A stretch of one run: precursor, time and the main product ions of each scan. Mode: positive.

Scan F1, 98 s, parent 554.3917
104.1076:2 184.0732:14 478.3304:8 496.3399:100 512.4164:2 554.3942:13

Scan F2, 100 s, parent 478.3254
133.0847:4 177.1118:6 195.1211:1 228.9969:1 239.1480:2 283.1754:61 419.2596:1 433.1552:2 436.1717:4 451.3649:25 461.1837:7 468.3192:2 468.3892:100 478.3290:24

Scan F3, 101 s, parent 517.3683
124.9994:10 163.0158:1 184.0729:100 258.1104:3 313.2751:12 419.2547:4 478.3274:33 496.3414:71 517.3722:84

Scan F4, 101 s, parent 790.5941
133.0850:4 177.1113:2 184.0723:2 221.1383:1 309.1942:1 313.2702:1 478.3251:4 496.3398:9 517.3717:46 518.3226:1 591.3509:13 773.5535:1 790.5887:100

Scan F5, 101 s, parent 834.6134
133.0853:4 177.1117:3 221.1379:1 478.3266:1 496.3399:3 517.3734:14 518.3207:1 544.3362:1 591.3588:13 635.3854:9 773.5580:2 790.5920:100 817.5988:1 834.6186:95

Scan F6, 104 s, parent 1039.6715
459.2511:1 485.2626:2 503.3058:7 518.3223:8 544.3372:10 545.3419:2 620.3268:1 642.3087:1 685.5143:1 702.5384:41 1039.6730:100

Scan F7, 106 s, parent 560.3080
104.1083:2 184.0737:3 185.0779:1 339.2901:4 437.1872:1 485.2628:54 501.2380:17 504.2675:1 543.4503:1 544.3367:60 549.2908:10 549.3705:8 549.4430:2 560.3110:100

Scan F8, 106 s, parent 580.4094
104.1074:2 184.0730:11 485.2662:1 504.3451:6 522.3560:100 544.3378:1 560.3120:5 580.4102:12

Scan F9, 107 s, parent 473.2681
59.0618:10 429.2089:2 429.2186:1 429.2413:3 429.3177:100 429.3837:1 473.2625:13

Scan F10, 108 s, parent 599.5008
59.0624:7 184.0732:14 185.0756:4 186.0771:6 187.0815:1 492.3314:1 492.3519:3 507.3562:5 510.3553:51 525.2794:2 525.3616:100 599.5008:22

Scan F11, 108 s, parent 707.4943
184.0723:3 185.0779:1 186.0795:1 473.3349:1 492.3446:2 507.3492:2 510.3538:28 525.2722:1 525.3670:39 525.4235:1 599.2735:1 599.3810:4 599.4952:23 707.4916:100

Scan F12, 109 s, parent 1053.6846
473.2630:1 485.2683:1 502.3263:1 504.3452:1 522.3541:11 525.3639:2 532.3374:7 544.3315:9 599.4950:1 625.4567:1 707.4874:15 1043.7085:82 1053.6896:100

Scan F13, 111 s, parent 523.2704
59.0623:3 104.1074:17 105.1105:4 124.9998:5 184.0736:100 185.0764:27 340.2950:5 433.2729:4 480.3481:6 492.3480:63 505.3507:48 521.6964:5 523.2648:6

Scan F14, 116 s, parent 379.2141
149.0208:3 239.0903:1 250.0850:3 298.2761:7 301.1419:100 319.1944:42 320.1952:1 325.1629:1 325.2123:87 325.2777:1 336.1438:1 337.2060:67 338.2103:4 351.2209:2

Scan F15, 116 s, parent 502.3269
124.9998:1 133.0865:1 177.1123:1 184.0727:6 283.1749:11 301.1435:1 325.2155:1 337.2112:2 443.2539:6 465.3805:2 480.8456:1 482.3626:100 502.3284:18

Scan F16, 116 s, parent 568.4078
104.1068:2 146.9809:1 184.0730:12 327.2885:5 473.2652:42 492.3466:5 510.3561:100 532.3400:47 568.4094:13

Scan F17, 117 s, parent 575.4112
133.0862:5 177.1111:6 279.1585:2 280.1603:2 327.2057:3 371.2297:40 510.3566:5 511.2783:7 512.3666:4 553.4325:6 557.4584:2 570.3539:10 570.4604:98 575.4154:100

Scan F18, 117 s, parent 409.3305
57.0735:2 71.0871:3 85.1037:3 151.0768:6 177.0910:4 191.1063:3 195.0977:3 256.2630:29 257.2610:4 285.2446:7 299.2550:10 316.1921:7 316.2846:100 409.3292:30

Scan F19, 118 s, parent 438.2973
165.0321:11 183.0424:13 229.0000:19 239.1487:22 256.2640:14 266.2839:28 284.2924:13 316.2861:56 409.3314:37 420.2834:11 421.3536:10 435.1696:43 435.3440:9 438.2965:100

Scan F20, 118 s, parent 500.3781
229.0047:14 239.1486:32 256.2635:11 266.2858:43 284.2964:13 316.2863:35 409.3312:28 420.2853:13 421.3529:16 435.1718:30 438.1923:12 438.2981:100 438.3766:17 500.3796:34

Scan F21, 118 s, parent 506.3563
239.1474:7 266.2847:10 284.2997:5 316.2821:12 377.0907:9 409.3299:7 420.2831:5 433.1572:36 435.1686:9 438.3022:37 483.3552:7 489.2202:5 500.3789:12 506.3625:100

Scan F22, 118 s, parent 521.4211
124.9989:7 184.0734:100 258.1122:2 259.0149:1 327.2892:10 433.2745:3 465.1849:4 492.3461:29 503.4098:4 504.2611:3 510.3585:93 521.4225:6

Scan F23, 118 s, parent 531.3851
119.0861:4 184.0733:15 327.2914:4 433.2719:2 465.1833:3 467.3907:2 472.2895:4 492.3452:13 503.4137:6 504.2603:3 510.3566:48 521.3393:3 521.4214:5 531.3868:100

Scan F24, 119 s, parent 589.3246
59.0623:24 184.0718:14 263.1277:4 398.2101:3 490.2544:3 510.3587:5 530.3616:8 531.2742:25 531.3840:32 532.2808:30 548.3677:93 549.3108:32 549.3701:63 589.3275:100

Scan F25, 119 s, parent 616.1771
133.0862:8 177.1105:8 415.2527:17 416.2592:33 531.2789:13 531.3812:10 532.2781:19 548.3073:11 548.3741:29 549.3062:15 549.3776:30 589.3265:100 589.4514:14 616.1777:59

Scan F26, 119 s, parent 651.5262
59.0618:6 415.2606:3 416.2588:5 531.3847:4 532.2799:4 548.3743:8 549.2927:3 549.3787:7 589.3284:18 589.4567:3 615.4682:100 616.1779:27 616.4690:38 651.5303:14

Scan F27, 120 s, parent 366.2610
88.1126:100 101.0603:3 147.0766:2 147.1159:4 159.0191:3 211.0532:2 303.1455:4 303.2348:14 349.2114:2 349.2377:2 353.1910:57 353.2503:3 353.3145:2 366.2649:9

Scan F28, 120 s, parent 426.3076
101.0600:12 151.0756:8 165.0908:11 177.0903:8 279.0939:6 293.2173:5 303.1478:5 303.2352:18 307.2294:7 353.1897:100 366.2637:30 409.2781:23 409.3326:77 426.3040:51

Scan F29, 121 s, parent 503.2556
165.0901:8 177.0931:9 313.1229:22 321.2420:10 353.1882:65 366.2563:12 391.3211:8 409.2824:44 409.3309:100 426.2585:10 426.3117:84 426.3616:34 447.1971:33 503.2616:57

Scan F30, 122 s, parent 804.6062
133.0857:5 177.1114:3 184.0720:2 313.1191:7 316.2877:2 447.1950:11 503.2585:26 508.3757:55 509.1843:1 520.2868:4 520.3387:10 520.3998:2 591.3627:10 804.6045:100

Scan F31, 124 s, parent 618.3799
88.1132:19 531.2741:3 576.3254:13 576.4138:1 616.4117:1 618.3800:100

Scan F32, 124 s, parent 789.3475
301.1410:22 455.1361:6 511.1990:18 531.2775:2 618.3806:100 618.4815:8 789.3528:23

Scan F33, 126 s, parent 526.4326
124.9999:4 133.0856:6 177.1127:3 184.0730:100 185.0760:7 186.0762:6 223.0512:3 327.2018:18 453.1190:10 506.3611:6 509.1862:31 509.4030:9 524.3721:81 526.4281:66

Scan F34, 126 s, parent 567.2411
59.0623:3 146.9824:2 342.3101:3 453.1264:2 488.2831:9 509.1920:5 524.3730:6 526.3812:6 526.4255:6 536.3714:13 547.2708:100 547.3588:32 547.4263:2 567.2401:10

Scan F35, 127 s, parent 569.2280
453.1220:3 487.2774:2 488.2764:8 509.1823:8 511.1962:2 524.3716:5 526.3633:3 526.3839:3 526.4393:6 536.3745:8 547.2693:100 547.3574:28 567.2345:13 569.2280:39

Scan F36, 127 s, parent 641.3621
111.0921:12 453.1169:3 488.2848:10 509.1819:11 526.3705:5 526.4285:9 536.3656:10 547.2717:100 547.3583:30 547.4536:3 567.2441:15 569.2296:77 569.4103:7 641.3584:9

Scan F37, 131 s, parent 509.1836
251.1989:11 307.1130:5 313.2077:6 363.1737:14 399.3081:100 419.2463:6 470.3300:12 475.2891:6 475.3759:10 492.2247:6 492.3311:7 492.3725:6 492.4053:6 509.1875:32

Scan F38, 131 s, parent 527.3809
184.0733:25 185.0764:13 186.0768:13 363.1743:10 399.3086:100 453.1225:14 470.3347:9 475.3855:15 492.4068:11 509.1937:65 509.2290:12 509.3778:72 510.1875:37 527.3759:58

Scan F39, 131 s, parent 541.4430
184.0715:40 185.0770:25 186.0767:22 363.1736:12 399.3078:87 470.3363:12 475.3898:20 492.3617:15 509.1893:100 509.3787:75 510.1895:53 527.1730:20 527.3831:95 527.4475:22

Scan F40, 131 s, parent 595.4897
184.0727:20 186.0785:17 399.3078:64 405.3705:22 509.1836:42 509.2127:19 509.3798:49 510.1902:38 527.3814:81 541.3829:100 541.4467:23 559.4844:26 577.4860:62 595.4835:62

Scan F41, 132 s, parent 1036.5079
133.0860:3 177.1127:3 459.2794:15 531.2719:14 547.3329:16 548.3021:6 559.4841:3 577.4849:5 632.3857:4 655.4996:2 672.4544:2 672.5246:81 760.5746:100 1036.5040:5

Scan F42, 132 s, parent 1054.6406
184.0711:10 459.2835:9 506.3581:3 524.3722:100 531.2759:16 546.3574:2 547.3343:9 548.2966:6 577.4803:3 632.3961:1 672.5255:48 760.5789:63 1036.5198:5 1054.6298:28

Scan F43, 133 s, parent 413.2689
59.0613:3 133.0853:7 151.0978:3 177.1109:5 195.1214:100 313.2012:4 331.2128:3 333.3001:5 350.3285:6 377.3249:77 386.3991:86 394.2940:4 394.3542:44 413.2665:25

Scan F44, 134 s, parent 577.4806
377.3209:8 386.3954:14 394.3557:6 413.2593:9 428.3746:100 464.3187:29 464.3628:7 464.3814:6 524.4444:8 559.3388:5 559.3984:46 559.4635:29 559.4906:6 577.4758:35

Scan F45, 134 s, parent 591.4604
59.0619:16 339.2520:8 377.3245:6 413.2639:5 428.3694:48 464.3136:8 559.3315:5 559.3974:24 559.4661:22 577.3765:6 577.4203:5 577.4571:7 577.4855:21 591.4547:100

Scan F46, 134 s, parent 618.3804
88.1135:11 279.2328:18 339.2506:9 428.3746:18 557.4579:21 559.3983:13 559.4679:12 575.4655:46 577.4847:18 591.3395:65 591.4558:100 593.4819:35 610.4974:11 618.3791:41

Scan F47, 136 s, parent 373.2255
149.0214:2 246.2310:2 264.2420:2 274.2806:3 295.1960:2 301.1427:34 301.2111:9 313.1306:1 313.2058:27 331.2157:18 338.2787:2 355.2119:5 355.2816:100 373.2227:7

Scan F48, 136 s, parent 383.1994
83.0492:4 119.0849:9 147.1149:4 159.0186:3 301.1405:35 301.2151:10 313.1385:4 313.2043:30 323.1699:4 331.2137:17 355.2287:4 355.2801:100 373.2175:10 383.1991:88

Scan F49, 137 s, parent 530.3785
104.1066:3 124.9991:10 163.0154:1 166.0637:1 184.0727:100 258.1113:2 341.3052:15 427.2767:2 447.2846:4 471.3057:21 506.3604:28 524.3717:44 530.3790:62

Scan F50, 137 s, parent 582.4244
104.1069:2 184.0723:12 341.3051:1 471.3054:5 506.3596:8 524.3707:100 530.3810:10 582.4248:15

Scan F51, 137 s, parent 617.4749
184.0731:4 337.2388:2 339.2516:1 506.3586:8 524.3728:73 530.3706:2 582.4264:5 615.3456:1 615.4583:34 617.4753:100

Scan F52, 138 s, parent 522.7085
184.0695:4 217.1517:4 233.1711:4 263.2397:3 313.2044:10 390.3419:6 391.3535:12 401.3510:18 413.2561:12 419.3650:20 454.2572:12 454.2980:41 454.3264:7 454.3925:100

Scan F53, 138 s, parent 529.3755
184.0726:17 391.3597:13 401.3525:11 413.2719:13 454.2949:24 454.3181:19 454.3793:19 454.3958:100 470.2924:10 470.3109:17 522.3530:35 522.3702:12 522.4193:8 529.3718:54

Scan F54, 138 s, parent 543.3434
104.1081:45 184.0729:17 240.0949:12 341.3062:32 391.3556:12 454.2995:48 454.3914:70 470.3069:25 477.2296:18 506.2792:14 506.3630:78 522.3654:23 529.3851:100 543.3489:17

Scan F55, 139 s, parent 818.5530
477.2290:1 506.2932:2 546.3566:2 562.3197:3 573.4232:2 584.4720:2 589.3269:4 589.4276:22 633.4554:86 818.5581:100

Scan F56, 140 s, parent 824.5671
465.2333:7 487.2834:5 506.2909:2 546.3538:29 562.3251:3 568.3325:3 589.3291:1 589.4314:7 633.4564:26 818.5627:100 824.5751:37

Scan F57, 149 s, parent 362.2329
59.0600:5 157.1003:5 171.1144:6 213.1610:10 269.1330:11 269.2255:32 269.2700:7 283.2627:10 300.2246:7 300.2888:100 321.2073:40 339.2200:95 357.2294:6 362.2291:8

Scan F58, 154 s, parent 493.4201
59.0611:5 149.0230:100 205.0822:13 219.0549:3 279.0780:3 279.1490:3 279.1702:1 293.1787:2 293.1893:2 313.1344:5 313.1563:4 313.2718:6 476.3100:4 493.4144:13

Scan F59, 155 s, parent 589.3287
59.0630:36 311.3080:1 419.1779:1 493.3355:2 493.4279:1 531.2907:1 541.4659:1 551.4949:1 553.2550:61 553.4062:1 559.4717:6 577.3680:3 577.4786:13 589.3273:100

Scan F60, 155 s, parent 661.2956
279.2309:23 297.2385:6 315.2498:7 391.3539:7 405.3730:8 435.3470:10 541.4557:4 553.2584:10 559.4686:28 577.4807:58 589.3235:31 595.4944:34 612.5173:10 661.2936:100

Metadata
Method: QTOF positive mode
Run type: pooled QC
Data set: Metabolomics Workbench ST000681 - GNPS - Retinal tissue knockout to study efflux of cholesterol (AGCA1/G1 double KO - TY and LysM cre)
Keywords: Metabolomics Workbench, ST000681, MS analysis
